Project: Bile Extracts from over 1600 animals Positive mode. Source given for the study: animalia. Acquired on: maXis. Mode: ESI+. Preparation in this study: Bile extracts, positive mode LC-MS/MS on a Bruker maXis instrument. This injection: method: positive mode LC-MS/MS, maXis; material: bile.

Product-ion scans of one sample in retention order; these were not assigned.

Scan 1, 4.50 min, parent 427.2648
106.074 3.27
132.075 3.49
180.135 3.73
274.145 3.21
281.172 5.49
295.228 3.49
316.120 3.12
346.209 3.18
349.199 4.10
408.285 9.01
410.277 5.34
425.253 5.89
425.308 3.32
427.266 100.00

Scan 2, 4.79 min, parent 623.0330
289.938 7.46
331.952 10.69
351.961 7.02
393.971 21.07
413.981 16.94
415.970 16.39
455.987 20.16
475.997 19.25
477.988 42.02
539.913 6.63
540.006 86.46
541.005 11.20
558.012 26.82
623.034 100.00

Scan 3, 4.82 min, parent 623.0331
289.944 6.34
331.953 14.83
351.956 10.14
393.970 15.70
413.977 12.24
415.974 13.85
455.984 16.74
475.994 24.60
477.989 31.26
478.978 5.66
540.006 100.00
541.007 12.50
558.019 33.79
623.030 89.13

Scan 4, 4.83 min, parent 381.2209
128.138 13.17
135.074 8.12
142.156 16.32
147.075 10.19
154.117 7.79
174.079 8.53
247.077 7.79
247.095 10.02
247.202 7.95
319.214 10.19
364.252 7.87
379.153 26.68
379.206 100.00
379.294 15.25

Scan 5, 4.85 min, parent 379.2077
119.083 6.02
142.160 7.80
172.132 3.40
261.096 4.95
270.220 3.10
280.168 3.18
289.182 3.96
327.145 3.14
346.210 4.51
347.158 3.25
347.188 4.40
363.264 3.22
377.279 3.47
379.209 100.00

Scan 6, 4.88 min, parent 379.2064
95.072 8.13
121.066 8.86
137.091 9.01
162.111 7.09
164.062 10.31
187.120 8.37
187.144 6.60
217.066 7.01
346.207 6.68
347.189 7.65
350.186 7.57
363.283 7.24
377.278 7.17
379.206 100.00

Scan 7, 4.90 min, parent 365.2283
95.086 3.56
109.104 5.33
150.081 3.67
152.104 3.56
154.114 3.67
195.100 4.68
229.073 4.98
247.075 7.94
263.081 3.67
277.217 4.47
283.120 4.50
301.126 5.93
363.209 5.40
365.228 100.00

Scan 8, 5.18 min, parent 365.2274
107.086 7.09
164.068 7.09
177.156 11.43
185.121 7.24
186.134 9.63
217.161 9.48
275.204 7.96
303.201 9.33
304.221 8.11
315.198 7.60
363.170 7.09
363.221 25.76
363.299 8.90
365.225 100.00

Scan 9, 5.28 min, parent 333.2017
107.085 13.00
109.102 7.65
131.085 8.69
136.122 6.70
147.099 11.80
149.049 9.17
157.104 8.61
272.234 16.43
273.225 6.78
299.215 6.46
300.193 8.06
300.235 7.34
318.203 9.01
333.199 100.00

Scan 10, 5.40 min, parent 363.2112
95.085 9.89
109.101 8.62
133.103 7.42
149.089 8.20
149.130 7.64
155.106 12.44
159.113 8.20
173.118 13.78
239.126 10.17
261.098 6.85
302.102 6.50
347.305 8.76
361.244 9.26
363.215 100.00

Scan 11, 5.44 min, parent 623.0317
331.958 8.47
351.962 6.49
353.954 6.24
373.959 6.65
393.969 19.44
413.978 16.93
415.968 12.13
455.988 21.69
475.993 19.24
477.987 38.04
540.005 100.00
541.009 11.56
558.019 23.63
623.029 96.27

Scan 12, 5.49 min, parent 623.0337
289.947 7.32
331.950 10.04
351.957 12.01
393.969 18.50
413.971 16.60
415.973 13.54
455.985 21.85
457.981 8.77
475.990 22.36
477.990 45.59
540.006 100.00
541.008 13.42
558.019 37.81
623.033 99.67

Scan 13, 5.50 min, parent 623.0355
289.942 9.31
329.963 7.29
331.955 14.62
351.959 9.06
393.970 18.06
413.979 16.64
415.971 15.51
455.986 22.17
475.995 23.78
477.990 43.30
540.006 100.00
541.012 14.63
558.018 30.97
623.031 97.98

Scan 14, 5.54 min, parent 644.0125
211.143 3.67
277.213 4.93
295.223 5.58
313.158 4.07
331.195 3.26
333.202 11.26
335.166 12.07
335.216 100.00
336.182 2.61
336.221 7.14
344.192 3.93
381.355 3.02
641.398 3.20
642.451 2.61

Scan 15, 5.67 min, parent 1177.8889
339.267 5.09
340.268 1.40
357.276 100.00
358.280 25.46
359.284 3.38
375.286 20.83
376.291 5.95
393.296 2.07
767.584 2.52
768.586 1.35
785.593 11.81
786.596 6.18
787.603 1.82

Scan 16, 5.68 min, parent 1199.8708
413.264 12.39
414.269 3.45
415.279 100.00
416.284 28.91
417.286 4.62
433.291 18.05
434.296 4.53
456.307 1.63
807.572 13.81
808.575 8.61
809.584 2.19

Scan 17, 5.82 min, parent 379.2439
97.074 7.97
133.101 9.77
233.157 7.71
317.310 7.39
319.305 37.79
320.246 9.38
320.311 10.80
333.173 27.20
333.326 76.37
334.317 11.25
349.316 11.18
351.185 11.69
363.334 100.00
364.340 10.16

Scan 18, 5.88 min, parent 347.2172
119.087 8.29
128.065 5.43
147.117 8.37
186.112 5.73
205.201 5.73
220.211 6.03
232.049 5.43
271.083 5.65
279.152 16.75
290.209 8.07
315.210 9.50
318.202 6.11
328.077 10.71
347.216 100.00

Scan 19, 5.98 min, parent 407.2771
97.031 6.52
103.056 6.52
171.123 6.04
209.136 6.92
213.083 6.28
228.132 7.41
271.081 10.87
341.199 10.31
347.210 11.43
357.283 15.05
389.315 7.32
390.340 7.81
405.257 32.13
407.281 100.00

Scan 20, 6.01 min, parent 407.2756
109.103 7.97
123.111 7.50
195.098 8.66
198.149 8.20
203.106 7.04
227.156 6.96
333.169 7.19
347.220 7.42
349.227 11.68
363.326 11.06
377.198 6.96
389.343 10.75
405.283 10.60
407.274 100.00

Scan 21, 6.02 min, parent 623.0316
289.942 8.84
331.952 13.22
351.962 8.47
393.971 20.20
413.975 12.37
415.975 12.97
455.988 18.11
457.985 8.71
475.993 24.30
477.984 36.79
540.003 90.21
541.009 10.93
558.017 34.28
623.032 100.00

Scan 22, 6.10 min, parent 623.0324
331.956 12.98
351.959 10.54
353.960 8.15
393.973 23.74
413.974 13.05
415.970 16.09
455.988 20.55
457.987 9.21
475.995 23.67
477.989 37.29
540.006 100.00
541.011 13.37
558.018 33.10
623.030 92.24

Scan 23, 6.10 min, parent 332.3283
117.073 6.45
119.083 19.17
120.089 5.26
123.121 4.48
149.053 7.64
157.103 7.17
166.067 5.19
166.088 4.24
183.124 4.60
201.127 4.60
240.267 100.00
241.266 11.64
284.177 4.36
302.183 5.55

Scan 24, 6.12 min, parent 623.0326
287.945 6.58
289.939 7.13
331.950 16.65
351.957 13.27
393.972 22.37
413.976 21.01
415.971 17.71
455.987 26.95
475.994 23.81
477.988 42.25
540.007 90.58
541.009 14.24
558.016 33.00
623.035 100.00

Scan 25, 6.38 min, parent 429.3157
115.035 32.79
117.041 2.24
120.076 2.21
135.114 2.45
178.042 3.32
186.108 2.39
207.132 3.41
301.153 2.27
311.287 10.89
337.265 3.14
338.281 2.39
369.304 3.06
395.227 2.24
429.318 100.00

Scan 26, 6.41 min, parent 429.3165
115.036 23.73
133.103 5.67
145.107 7.31
178.024 5.30
192.181 5.30
268.304 9.48
277.218 6.20
283.218 5.08
311.284 7.31
337.252 5.60
353.206 5.08
411.220 5.97
427.346 6.87
429.322 100.00

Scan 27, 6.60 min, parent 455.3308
109.088 5.77
111.118 7.98
115.037 5.77
189.139 8.30
203.151 5.61
258.138 5.30
317.183 12.81
339.229 6.32
363.290 7.04
373.334 5.53
455.330 100.00

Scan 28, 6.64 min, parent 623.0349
269.934 8.13
289.938 8.17
331.944 14.35
351.953 9.16
393.969 24.74
413.975 19.93
415.958 13.22
455.987 21.23
475.989 25.73
477.990 45.27
540.007 100.00
541.012 12.77
558.017 35.82
623.031 95.90

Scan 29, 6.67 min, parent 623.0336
289.943 7.94
331.956 15.65
351.955 11.52
393.970 25.55
413.979 16.94
415.974 17.93
455.985 24.93
457.982 9.07
475.995 20.34
477.986 45.27
540.007 100.00
541.013 12.12
558.019 30.39
623.034 91.64

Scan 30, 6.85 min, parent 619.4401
331.953 10.03
333.239 13.34
351.959 7.05
353.961 5.42
393.971 17.50
413.978 9.05
415.974 11.33
455.994 10.64
475.993 15.08
477.990 27.20
540.004 61.38
541.006 7.07
558.010 21.26
619.438 100.00

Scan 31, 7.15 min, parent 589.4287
129.071 1.93
134.989 2.32
151.109 3.19
200.952 3.24
217.187 1.80
248.879 1.96
293.275 1.96
327.160 2.19
333.220 2.16
333.248 2.19
336.270 1.78
393.206 2.39
411.366 3.19
589.426 100.00

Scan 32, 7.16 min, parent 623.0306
289.944 8.54
331.958 13.12
393.972 21.34
413.976 14.51
415.973 17.35
455.987 16.06
457.988 7.78
475.999 12.57
477.988 43.21
478.994 7.66
540.005 92.28
541.003 8.62
558.017 31.96
623.033 100.00

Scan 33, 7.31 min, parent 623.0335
289.947 8.24
337.268 79.86
338.274 15.99
351.965 9.51
393.967 27.59
413.976 11.89
415.973 14.57
455.979 19.30
475.993 27.61
477.988 38.30
540.009 99.04
541.007 13.08
558.012 25.62
623.033 100.00

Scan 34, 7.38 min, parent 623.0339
331.949 11.78
337.269 19.61
351.961 11.29
373.967 9.17
393.969 26.12
413.977 14.51
415.971 15.30
455.988 19.25
457.982 9.52
475.990 22.14
477.990 45.51
540.007 100.00
558.007 30.30
623.034 89.83

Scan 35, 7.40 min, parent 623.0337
269.940 8.04
331.953 12.88
351.963 11.63
393.967 21.75
413.974 10.73
415.972 17.02
455.992 20.20
475.996 23.08
477.989 38.81
539.914 10.04
540.006 100.00
541.016 12.12
558.017 33.39
623.036 91.87

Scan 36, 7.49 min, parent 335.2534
105.064 2.88
117.066 3.10
119.093 3.10
135.121 5.55
147.123 3.10
155.054 2.80
179.140 3.67
191.152 3.10
275.160 2.97
313.196 2.84
331.223 10.26
335.252 100.00

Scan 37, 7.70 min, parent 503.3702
95.071 1.52
177.044 2.07
177.096 1.36
441.374 1.75
467.281 2.38
467.359 2.78
485.301 3.00
485.356 24.40
486.361 6.56
487.336 3.05
487.367 3.11
501.307 1.87
501.356 4.89
503.368 100.00

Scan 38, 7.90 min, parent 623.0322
287.955 9.67
331.955 16.01
349.968 9.00
373.964 9.40
393.964 30.22
413.979 18.32
415.973 17.11
455.989 25.63
475.980 13.66
477.991 48.41
540.006 97.80
541.007 16.40
558.028 31.50
623.034 100.00

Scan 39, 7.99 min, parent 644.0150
329.239 28.03
333.200 22.12
335.216 18.93
345.208 19.24
347.217 35.75
349.233 53.01
363.213 49.54
364.220 16.82
365.203 19.55
600.458 17.72
641.416 85.27
641.453 53.16
642.432 63.30
642.471 100.00

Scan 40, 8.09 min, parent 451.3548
155.115 3.77
180.989 3.83
277.192 4.61
449.290 5.01
449.329 13.50
451.350 100.00

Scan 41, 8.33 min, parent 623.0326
158.961 9.06
331.951 11.84
347.218 10.52
351.964 9.02
393.971 17.61
413.979 11.14
415.972 19.92
455.984 14.78
475.985 31.33
477.989 52.55
540.005 94.75
541.004 14.68
558.019 24.88
623.032 100.00

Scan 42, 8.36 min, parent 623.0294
216.924 11.19
331.954 11.74
347.215 10.96
393.964 28.15
413.975 13.98
415.959 12.48
455.987 20.92
475.993 17.25
477.996 52.50
540.005 91.81
541.013 11.78
557.984 18.57
558.025 29.36
623.039 100.00

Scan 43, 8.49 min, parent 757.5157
158.965 6.70
174.959 4.73
177.059 4.40
184.071 100.00
200.945 6.79
216.919 10.77
226.949 19.63
352.894 8.20
362.922 6.18
574.480 3.93
650.896 3.61
681.660 4.26
697.476 7.12
754.438 3.89

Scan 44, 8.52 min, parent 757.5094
146.982 7.79
184.072 100.00
185.075 5.07
200.942 3.88
216.924 8.81
226.950 14.05
284.912 4.30
352.894 3.04
573.478 3.92
697.431 2.97
697.484 3.95
698.487 3.01
755.377 3.04
755.547 3.67

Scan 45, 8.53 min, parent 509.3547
110.068 6.08
229.171 4.57
247.103 5.26
256.258 4.71
509.362 100.00

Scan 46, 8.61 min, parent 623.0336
158.955 15.13
216.922 33.82
226.956 22.33
287.947 14.84
289.933 21.82
393.966 24.00
413.971 18.69
415.974 20.22
455.985 22.70
475.997 40.01
477.982 78.35
540.008 99.38
558.025 29.31
623.031 100.00

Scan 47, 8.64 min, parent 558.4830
95.076 5.91
121.104 5.80
133.102 6.30
136.100 5.58
158.961 14.67
184.885 5.64
216.927 10.60
218.919 8.87
226.951 17.41
250.250 15.84
262.251 100.00
263.253 16.97
280.254 13.45
333.340 5.19

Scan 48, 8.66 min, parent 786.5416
158.954 8.22
184.072 100.00
200.955 8.73
226.952 21.88
242.941 9.29
310.929 8.50
378.914 18.48
446.911 16.44
514.898 8.08
782.576 11.52
783.516 8.50
783.572 8.64
784.586 20.15
786.543 17.24

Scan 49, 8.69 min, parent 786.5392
184.042 10.52
184.072 100.00
185.073 9.91
226.951 10.71
310.925 17.94
378.844 8.18
378.907 11.40
446.898 8.26
724.495 7.84
782.560 9.38
783.566 10.06
784.497 8.76
784.593 40.55
786.541 29.10

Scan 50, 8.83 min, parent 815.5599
184.073 100.00
185.080 16.60
200.943 17.02
216.918 8.07
226.951 9.00
336.926 18.92
378.923 6.51
404.910 5.43
408.942 4.97
410.851 6.41
469.374 5.74
478.831 4.86
563.367 5.58
815.565 36.60

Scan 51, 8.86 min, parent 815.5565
158.962 5.28
184.073 100.00
185.076 9.86
186.125 7.34
200.954 26.34
216.920 15.88
226.953 17.85
336.914 16.54
404.911 14.53
485.360 10.66
540.882 6.84
621.424 5.13
813.605 5.98
815.563 75.00

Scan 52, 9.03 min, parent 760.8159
135.000 7.29
158.963 17.52
184.074 100.00
185.075 9.37
200.950 10.55
216.898 6.03
216.922 22.81
218.914 11.12
226.920 8.23
226.952 73.10
352.897 11.41
354.901 5.54
420.886 8.03
422.872 6.64

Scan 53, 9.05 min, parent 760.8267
158.964 16.93
184.071 100.00
185.076 6.99
186.080 4.30
200.955 8.51
216.870 4.25
216.920 36.43
218.918 7.47
226.950 47.73
243.941 4.43
294.943 3.95
336.801 4.39
352.895 6.64
362.931 6.95

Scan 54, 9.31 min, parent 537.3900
200.953 29.88
216.922 5.38
220.040 5.38
264.261 13.38
270.970 5.96
282.282 6.33
283.285 6.84
336.938 5.31
444.775 4.95
537.389 100.00

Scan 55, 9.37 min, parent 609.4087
136.005 2.82
158.964 4.51
164.921 5.19
200.907 4.35
200.951 100.00
226.955 7.84
270.968 4.32
283.260 3.34
336.926 11.57
404.916 5.30
606.545 4.76
607.482 3.50
607.545 5.03
609.407 13.92

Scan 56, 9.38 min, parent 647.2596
135.002 9.84
142.935 33.54
158.961 6.79
164.919 100.00
166.917 7.26
175.027 5.80
182.927 6.50
184.893 6.85
200.962 5.27
216.918 7.38
232.905 19.56
233.915 5.27
645.455 5.44
645.513 8.49

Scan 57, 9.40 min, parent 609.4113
158.963 9.39
164.907 4.96
164.920 6.33
200.951 100.00
216.921 7.34
226.945 6.17
270.977 8.10
283.269 6.21
336.918 21.28
569.378 35.62
570.375 7.78
606.545 9.95
607.531 5.32
609.415 22.85

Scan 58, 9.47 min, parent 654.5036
158.972 13.45
184.895 7.67
200.952 36.69
216.922 26.37
226.952 45.21
243.938 6.69
324.889 6.76
352.902 6.92
382.970 6.54
586.427 9.50
586.511 100.00
587.468 15.05
587.518 55.08
588.516 11.47

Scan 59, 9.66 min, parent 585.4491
107.960 7.84
158.957 6.32
176.067 6.44
177.044 4.33
184.885 7.32
190.908 4.98
200.952 13.29
216.922 9.72
226.947 17.44
243.939 6.62
244.975 11.00
511.386 4.28
529.377 6.15
585.450 100.00

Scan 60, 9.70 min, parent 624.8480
158.963 25.39
200.954 8.23
216.924 39.43
218.919 13.67
226.949 62.79
352.900 5.14
362.927 7.15
457.956 6.07
540.009 24.52
542.011 5.19
558.012 8.23
622.027 100.00
622.926 6.53
623.024 16.09
